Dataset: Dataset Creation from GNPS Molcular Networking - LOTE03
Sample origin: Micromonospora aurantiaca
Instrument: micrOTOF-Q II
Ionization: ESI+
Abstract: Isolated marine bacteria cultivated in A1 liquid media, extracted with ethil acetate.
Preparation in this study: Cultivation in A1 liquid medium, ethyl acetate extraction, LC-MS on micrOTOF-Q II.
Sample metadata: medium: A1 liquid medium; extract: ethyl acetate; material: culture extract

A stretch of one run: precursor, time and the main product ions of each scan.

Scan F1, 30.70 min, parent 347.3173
strong (>30%): 103.065 119.103 133.106 135.113 159.117 161.153 278.245 283.212 287.282 295.215 302.302 303.258 314.282 315.171 316.215 320.175 328.192 328.265 328.366 329.280 330.252 331.259 332.309 333.303 345.228
medium (5-30%): 174.144 275.197 301.234 306.253 311.862 319.671 325.844 327.288 329.960 344.823

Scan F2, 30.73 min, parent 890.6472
strong (>30%): 283.268 284.266 285.264 341.339 415.197 443.226
medium (5-30%): 109.026 117.088 133.090 284.718 309.202 311.320 313.762 314.737 340.298 342.340 343.747 349.252 350.779 358.276 369.358 370.381 379.776 380.285 396.872 399.392 416.212 424.329 427.420 431.337 444.234 468.837 485.423 531.424 558.401 794.477

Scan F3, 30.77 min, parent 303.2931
strong (>30%): 91.053 107.061 109.077 111.048 157.145 257.036 270.188 287.229 301.275 301.784
medium (5-30%): 113.053 113.128 257.939 301.684

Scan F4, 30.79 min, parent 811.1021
strong (>30%): 117.087 270.714 271.218 291.219 299.733 349.264 369.371 407.306 465.355 811.113
medium (5-30%): 101.069 115.070 262.197 271.720 273.169 291.706 292.231 300.238 300.737 311.330 328.750 335.731 341.341 350.280 408.301 416.329 424.312 425.300 482.375 483.361 523.401 540.385 598.455 652.589 677.433 779.545

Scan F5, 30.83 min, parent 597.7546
strong (>30%): 124.074 283.262 309.187 313.310 315.289 595.611
medium (5-30%): 95.085 107.082 117.085 133.086 265.163 271.258 276.143 277.199 284.254 314.312 327.196 353.208 357.338 371.233 389.332 397.260 415.273 433.310 463.395 465.400 507.405 551.403 579.514 581.451 582.470 583.453 590.386 591.338 594.580 595.405

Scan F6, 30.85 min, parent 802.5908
strong (>30%): 283.264 284.267 802.591
medium (5-30%): 292.723 785.565 786.571
weak (<5%): 105.065 109.101 117.090 133.089 263.704 270.177 271.203 283.733 285.264 291.211 293.220 300.707 301.732 302.229 320.727 321.746 327.286 328.233 331.244 341.345 349.232 350.754 388.257 415.354 416.351 419.333 591.346 662.407 742.529 787.576

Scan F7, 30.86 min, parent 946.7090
strong (>30%): 362.190 474.309 475.322
medium (5-30%): 115.080 270.136 295.215 300.221 306.109 307.140 310.193 347.223 351.277 363.184 364.201 393.220 401.224 409.304 411.307 418.240 419.246 423.322 431.239 444.238 477.400 485.399 499.326 515.427 522.604 539.568 733.354 813.478 912.543 913.690 919.583 931.710 946.712

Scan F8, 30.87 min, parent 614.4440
strong (>30%): 101.060 355.075 356.076 357.070 415.256 612.559
medium (5-30%): 102.068 109.100 110.059 117.088 133.077 279.217 285.013 287.007 287.259 291.215 299.062 300.066 301.060 309.238 313.749 358.070 359.080 371.226 374.077 375.079 379.306 411.365 416.264 417.035 449.298 478.371 491.059 597.460 599.447 612.193

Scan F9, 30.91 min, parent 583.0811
strong (>30%): 133.086 309.192 313.306 353.213 357.342 371.232 372.227 431.347 567.448 580.587 581.476
medium (5-30%): 95.085 105.076 109.102 110.061 117.088 131.079 265.157 272.165 273.165 283.252 296.327 327.196 397.254 440.395 441.290 463.389 482.377 511.366 539.456 545.521 548.342 548.608 549.576 566.460 568.441

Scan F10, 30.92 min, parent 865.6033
strong (>30%): 96.045 133.090 270.702 276.716 283.304 287.143 305.747 309.221 313.723 328.763 329.243 333.240 335.738 341.225 342.363 358.278 372.775 373.782 390.235 399.380 423.315 426.334 427.344 433.324 445.335 445.824 446.318 447.367 484.359 485.365 488.386 491.327 517.464 662.421 703.349 851.552

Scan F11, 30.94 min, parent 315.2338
strong (>30%): 315.232
medium (5-30%): 95.073 99.046 116.057 117.082 119.085 132.078 279.202 285.181 297.276 312.789 313.281
weak (<5%): 104.953 111.980 228.948 266.936 275.076 278.081 286.142 302.021 313.085

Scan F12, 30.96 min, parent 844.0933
strong (>30%): 101.061 283.267 306.739 321.738 341.329 350.779 365.757 394.802 423.798 481.859 681.626
medium (5-30%): 133.087 275.202 277.710 284.720 285.227 291.218 291.730 299.720 307.247 313.746 318.245 349.772 357.771 369.384 372.261 374.761 397.250 399.822 402.282 426.358 445.334 463.274 618.399 682.638 844.104

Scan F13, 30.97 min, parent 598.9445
strong (>30%): 101.072 301.273 315.282 415.261 459.323 460.340 465.373 581.479 584.472 596.391 596.594
medium (5-30%): 110.069 111.068 133.081 271.253 293.188 309.259 313.272 316.291 335.262 371.223 409.331 416.249 427.233 447.371 449.344 545.463 555.442 563.441 564.428 565.549 579.469 582.479 583.454 585.446 595.575

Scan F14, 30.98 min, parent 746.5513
strong (>30%): 117.090 291.224 341.339 744.576
medium (5-30%): 115.085 283.283 297.265 299.724 301.272 308.242 311.323 312.336 342.341 349.259 355.238 369.370 383.333 395.259 399.248 399.382 407.303 412.358 465.344 481.351 483.360 523.383 535.407 539.390 540.394 547.341 563.481 656.495 727.594 729.538 731.531 732.534

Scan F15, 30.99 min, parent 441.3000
strong (>30%): 315.231 439.364
medium (5-30%): 93.068 109.065 133.098 272.211 314.176 316.232 323.255 347.310 357.166 361.355 363.359 380.318 389.345 395.331 397.343 398.176 398.373 405.392 406.404 407.365 422.332 424.375 426.304
weak (<5%): 107.097 303.264 308.278 312.144 328.286 350.311 362.219 365.296 368.227 369.282 394.313

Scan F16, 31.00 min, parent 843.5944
strong (>30%): 101.060 117.085 133.091 291.719 306.734 309.188 313.315 319.774 320.736 335.766 341.771 342.282 350.761 353.230 357.333 363.294 365.770 372.784 394.775 681.620 682.608 749.540 835.595 836.108 836.571 843.606
medium (5-30%): 97.086 109.123 131.070 277.733 282.189 327.199 328.773 351.248 404.281 441.264

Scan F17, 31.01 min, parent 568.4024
strong (>30%): 133.090 371.229 566.601
medium (5-30%): 101.061 265.163 267.168 283.175 283.263 284.290 309.192 311.290 312.300 313.312 326.324 327.202 333.178 353.237 357.334 372.238 397.231 415.259 459.370 461.372 467.340 471.395 521.501 527.353 533.434 549.491 550.409 551.368 552.465 553.435 565.418 565.550 566.426

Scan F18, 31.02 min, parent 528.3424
strong (>30%): 327.197 525.594 526.457
medium (5-30%): 91.052 95.084 99.042 105.070 109.098 133.106 268.301 283.261 300.349 328.210 481.349 483.380 509.392 524.593
weak (<5%): 119.083 123.116 273.205 330.253 345.238 359.333 401.298 419.345 423.349 441.319 471.377 473.409 474.413 481.475 483.487 491.404 508.402 510.401 511.412

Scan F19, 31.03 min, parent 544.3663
strong (>30%): 105.073 133.104 527.342
medium (5-30%): 91.053 95.045 97.026 101.065 104.059 107.082 109.066 110.059 111.080 115.081 127.075 134.103 153.085 293.183 333.173 375.198 379.238 393.222 394.225 397.299 398.301 431.268 432.272 433.349 488.341 499.403 500.404 501.429 512.446 528.393 529.361 541.434 542.460

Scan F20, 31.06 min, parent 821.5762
strong (>30%): 101.056 295.690 313.308 813.547 821.579
medium (5-30%): 133.081 283.280 284.737 291.208 307.713 311.328 314.722 319.750 320.281 328.741 341.338 341.787 342.283 343.761 357.338 363.780 364.310 368.832 369.372 370.365 372.779 385.802 386.294 407.790 428.402 503.495 701.425 813.076 814.089 814.559 815.576

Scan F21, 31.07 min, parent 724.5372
strong (>30%): 117.091 291.207 307.109 311.202 314.239 327.077 335.763 349.254 363.179 369.372 403.198 407.303 419.240 474.294 475.303 537.505 609.377 705.508 706.513 722.496 724.544
medium (5-30%): 133.089 269.241 292.217 295.677 311.331 313.743 379.773 409.313 423.819 459.276 465.357 509.245 677.454 679.439 694.469

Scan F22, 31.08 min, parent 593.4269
strong (>30%): 101.058 297.278
medium (5-30%): 102.130 283.256 291.222 298.281 302.099 318.043 375.308 397.269 403.319 425.344 429.351 459.330 549.436 577.504 590.562 591.470
weak (<5%): 105.068 107.084 117.085 120.050 276.192 295.242 299.274 347.227 349.259 457.287 465.326 493.398 495.437 507.373 539.472 541.437 546.490 578.571

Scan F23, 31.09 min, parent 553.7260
strong (>30%): 279.173 283.263 313.175 315.284 353.203 371.123 371.227 501.456 507.454 509.405 511.317 517.462 537.433 550.573 551.410 551.565
medium (5-30%): 95.082 105.068 119.090 123.105 133.092 299.339 309.197 313.316 327.183 355.076 355.236 359.325 411.371 418.273 419.331 441.300 445.362 519.442 535.463 539.417

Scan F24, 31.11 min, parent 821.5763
strong (>30%): 813.564 821.589
medium (5-30%): 101.059 117.086 133.088 274.175 283.254 287.686 295.690 299.730 309.188 311.319 313.312 317.712 320.250 327.220 328.754 341.351 341.778 342.263 349.244 353.218 357.338 363.796 364.296 369.372 370.375 385.805 386.301 397.248 407.829 408.329 813.071 814.068 814.584 815.551

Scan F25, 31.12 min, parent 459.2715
strong (>30%): 403.204 457.353
medium (5-30%): 347.139 404.210 456.339
weak (<5%): 95.089 103.053 105.063 107.083 115.060 117.062 119.089 263.050 291.083 292.076 295.225 304.151 313.264 315.203 316.235 318.224 327.299 330.148 333.275 348.140 403.364 405.227 408.382 413.383 419.341 421.359 425.340 439.350 441.330 443.348 456.470

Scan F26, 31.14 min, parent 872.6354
strong (>30%): 309.287 310.277 455.343
medium (5-30%): 111.111 113.089 117.080 121.100 272.194 283.249 291.201 298.220 305.725 312.326 369.388 371.798 399.488 415.311 423.858 427.401 428.285 466.070 479.267 491.318 501.446 529.508 603.515 637.395 665.301 687.505 711.431 711.690 787.561 793.518 803.563 856.703 857.645

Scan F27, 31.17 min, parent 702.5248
strong (>30%): 117.089 369.371 700.551
medium (5-30%): 105.062 279.230 291.219 292.224 299.735 301.278 309.210 311.187 311.307 312.181 349.274 350.263 407.308 427.419 433.356 435.238 437.335 451.370 465.347 483.381 491.382 495.382 496.364 503.307 523.391 598.446 683.529 684.521 685.527 686.567 687.499 688.511 699.442

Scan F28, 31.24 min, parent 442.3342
strong (>30%): 121.067 295.227 397.376 400.315 427.357 440.359 442.338
medium (5-30%): 91.068 92.059 95.080 105.068 107.075 109.085 114.081 158.079 163.072 277.224 287.198 296.249 318.200 323.316 337.363 339.282 351.339 360.243 369.225 372.254 381.321 395.328 398.380 399.387 407.386 409.346 411.272 425.332 426.359

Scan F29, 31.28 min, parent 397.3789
strong (>30%): 114.094 324.329
medium (5-30%): 91.054 95.083 98.104 100.075 107.079 108.086 109.101 113.113 115.093 131.121 226.765 280.290 299.158 303.261 311.286 325.321 326.173 337.360 338.339 345.322 346.322 351.272 354.292 355.371 356.366 357.144 363.326 364.323 367.276 377.371 379.373 381.333 395.336
weak (<5%): 197.069

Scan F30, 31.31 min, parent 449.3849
strong (>30%): 447.369 449.386
medium (5-30%): 399.332 417.347 435.346
weak (<5%): 91.056 95.084 96.082 105.077 107.090 109.098 119.093 123.023 283.271 287.191 291.219 292.223 301.278 310.305 311.203 343.337 389.353 398.410 402.258 407.321 411.435 415.318 431.323 432.352 447.008 447.125 447.882

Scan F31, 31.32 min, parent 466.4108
strong (>30%): 315.290 449.385
medium (5-30%): 257.249 283.169 316.292 333.295 391.338 419.328 420.334 421.347 422.363 423.364 448.362 450.405 451.425 464.412
weak (<5%): 95.087 97.102 99.084 107.076 111.116 129.062 131.113 147.107 170.201 258.240 277.257 311.187 311.264 369.134 371.353 373.338 375.371 415.419 424.378 447.382

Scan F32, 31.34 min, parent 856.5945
strong (>30%): 117.090 283.292 311.315 324.809 341.336 369.378 424.302
medium (5-30%): 109.115 115.071 132.089 299.739 300.270 312.314 331.201 342.353 343.267 354.306 367.822 368.351 396.405 398.318 399.366 410.324 423.313 427.398 459.277 475.411 483.381 515.463 531.353 598.445 680.619 701.572 722.465 761.619 851.076

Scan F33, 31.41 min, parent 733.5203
strong (>30%): 313.306 733.522
medium (5-30%): 133.084 265.174 274.174 291.733 292.224 295.687 306.738 309.197 311.327 314.306 319.762 320.267 320.747 335.759 336.255 339.712 341.777 342.283 353.217 357.334 358.354 363.794 364.297 364.783 369.376 370.369 397.246 407.808 574.458 612.894 613.392 725.007 725.510 726.000

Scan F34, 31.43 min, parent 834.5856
strong (>30%): 283.301 341.348
medium (5-30%): 109.097 117.085 133.087 282.166 284.312 296.283 310.176 311.318 339.321 342.344 349.241 357.766 369.379 382.839 382.983 383.318 385.304 399.369 407.321 423.823 424.335 425.382 444.378 457.442 487.325 515.439 540.393 558.419 573.509 574.534 631.571 648.560 755.509 826.600

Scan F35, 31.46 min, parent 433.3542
strong (>30%): 431.336 433.353
medium (5-30%): 283.262
weak (<5%): 91.049 93.068 95.081 97.006 101.051 107.085 108.078 109.101 134.027 271.214 277.215 284.266 295.231 298.231 317.230 325.131 326.309 362.208 366.315 371.223 379.336 385.422 393.304 399.241 401.257 413.325 414.348 415.249 416.279 417.387 418.321 430.350 431.166

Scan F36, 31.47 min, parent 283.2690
strong (>30%): 95.087 97.079 109.126 266.292 281.177
medium (5-30%): 215.906 217.247 279.710

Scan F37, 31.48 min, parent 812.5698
strong (>30%): 117.091 307.719 311.325 339.320 341.344 350.766 369.382 383.346 427.418 574.355 679.428 716.540 717.550 733.540 734.518 804.059 804.563 805.061
medium (5-30%): 97.087 105.076 133.099 262.194 262.705 276.145 295.300 302.226 317.246 367.289 377.299 387.225 389.236 426.314 428.421 503.304 734.019 796.626

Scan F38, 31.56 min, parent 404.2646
strong (>30%): 404.264
medium (5-30%): 99.024 126.039 283.259
weak (<5%): 97.012 127.042 128.043 362.213 402.340

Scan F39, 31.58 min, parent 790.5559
strong (>30%): 369.375 603.533 790.561
medium (5-30%): 111.114 115.072 117.097 133.093 283.300 296.189 309.192 311.330 312.326 317.693 338.225 339.318 339.717 341.345 353.213 354.789 368.340 370.376 371.238 371.371 376.794 377.296 383.363 397.266 465.344 543.493 604.532 647.500 656.889 711.502 782.049 782.574 783.041

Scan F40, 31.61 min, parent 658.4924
strong (>30%): 117.092 291.219 349.266 353.240 369.196 387.207 407.312 408.318 455.326 459.279 460.293 465.354 469.365 483.375 484.369 523.408 625.432 639.492 640.521 641.480 656.526
medium (5-30%): 133.081 271.254 292.229 302.278 307.250 308.242 311.290 354.293 425.342 456.317 482.355 581.425 626.408 643.498 655.558
